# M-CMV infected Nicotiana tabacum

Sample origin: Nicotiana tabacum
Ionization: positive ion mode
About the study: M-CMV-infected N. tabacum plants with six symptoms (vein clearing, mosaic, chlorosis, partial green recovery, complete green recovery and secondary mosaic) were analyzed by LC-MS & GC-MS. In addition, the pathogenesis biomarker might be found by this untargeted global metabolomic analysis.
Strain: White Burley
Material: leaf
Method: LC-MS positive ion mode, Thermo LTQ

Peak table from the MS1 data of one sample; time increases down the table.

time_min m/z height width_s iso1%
4.77 213.2 3.0e4 2 -
4.77 849.5 2.3e4 3 49
4.77 822.4 2.1e4 4 72
4.77 858.4 2.0e4 2 -
4.77 831.7 2.0e4 3 47
4.77 296.4 1.8e4 2 -
4.77 883.4 1.4e4 6 -
4.77 887.1 1.3e4 3 -
4.77 825.6 1.2e4 1 -
4.77 813.6 1.1e4 3 -
4.77 967.2 1.1e4 3 -
4.77 842.7 9.7e3 5 81
4.77 447.4 9.4e3 3 -
4.77 739.7 9.3e3 2 -
4.78 340.5 3.7e4 2 -
4.78 479.4 3.2e4 3 -
4.78 384.5 1.5e4 2 -
4.78 263.3 1.3e4 3 -
4.78 911.4 9.1e3 2 -
4.79 846.8 1.0e4 4 -
4.79 406.6 3.4e4 2 -
4.79 422.2 3.2e4 3 37
4.79 272.2 1.9e4 3 -
4.79 519.4 1.0e4 7 -
4.79 957.8 1.0e4 6 -
4.80 427.4 3.5e4 3 43
4.80 945.3 1.2e4 3 54
4.80 904.4 1.2e4 2 -
4.80 908.5 1.0e4 3 -
4.80 686.4 9.9e3 4 -
4.81 214.3 5.4e4 2 -
4.81 851.1 4.8e4 1 36
4.81 873.4 2.4e4 4 51
4.81 887.6 1.4e4 7 -
4.81 545.6 1.3e4 2 -
4.81 691.6 1.3e4 8 -
4.81 994.5 1.2e4 6 -
4.81 469.4 1.2e4 3 -
4.81 999.2 1.1e4 4 -
4.81 728.6 1.1e4 2 -
4.82 527.5 4.1e4 3 34
4.82 361.4 3.1e4 3 -
4.82 984.9 2.1e4 4 96
4.82 356.2 1.9e4 3 -
4.82 889.4 1.9e4 3 -
4.82 988.0 1.8e4 3 -
4.82 529.7 1.6e4 2 -
4.82 393.3 1.6e4 3 -
4.82 717.4 1.5e4 3 -
4.82 628.4 1.4e4 4 58
4.82 959.5 1.3e4 4 -
4.82 882.7 1.3e4 3 -
4.82 441.3 1.2e4 9 -
4.82 906.1 1.1e4 3 -
4.82 575.5 1.1e4 4 -
4.82 688.4 1.0e4 3 -
4.82 876.7 9.7e3 5 -
4.82 885.4 9.4e3 4 -
4.82 227.2 4.9e4 2 -
4.82 373.3 3.5e4 3 31
4.82 385.4 2.6e4 2 -
4.82 695.5 2.0e4 3 -
4.82 723.5 1.9e4 1 58
4.82 713.4 1.9e4 2 -
4.82 558.2 1.8e4 2 -
4.82 474.3 1.7e4 3 -
4.82 880.0 1.7e4 5 -
4.82 989.6 1.5e4 4 -
4.82 387.3 1.4e4 3 -
4.82 383.3 1.2e4 3 42
4.82 367.4 1.2e4 3 -
4.82 419.1 1.1e4 2 -
4.82 973.7 9.9e3 2 82
4.82 675.7 9.1e3 3 -
4.83 841.5 1.7e4 2 -
4.83 382.1 1.7e4 2 -
4.83 307.3 1.5e4 5 -
4.83 711.4 1.2e4 2 -
4.83 913.2 9.5e3 3 -
4.83 146.2 9.2e3 6 -
4.83 722.5 9.1e3 5 -
4.84 315.4 2.9e4 2 -
4.84 505.6 1.7e4 4 -
4.84 971.0 1.4e4 4 -
4.84 506.5 1.3e4 3 -
4.84 956.5 9.9e3 3 -
4.84 334.4 1.8e4 3 -
4.84 504.5 1.3e4 4 -
4.84 925.3 9.9e3 5 -
4.84 436.4 9.8e3 4 -
4.84 995.8 9.2e3 4 -
4.85 268.2 5.1e4 2 -
4.85 240.2 4.7e4 2 -
4.85 429.3 2.6e4 1 -
4.85 464.2 2.5e4 3 -
4.85 269.3 1.7e4 6 -
4.85 445.3 1.3e4 3 41
4.85 465.4 1.3e4 4 -
4.85 462.0 1.2e4 4 -
4.85 435.4 1.1e4 5 -
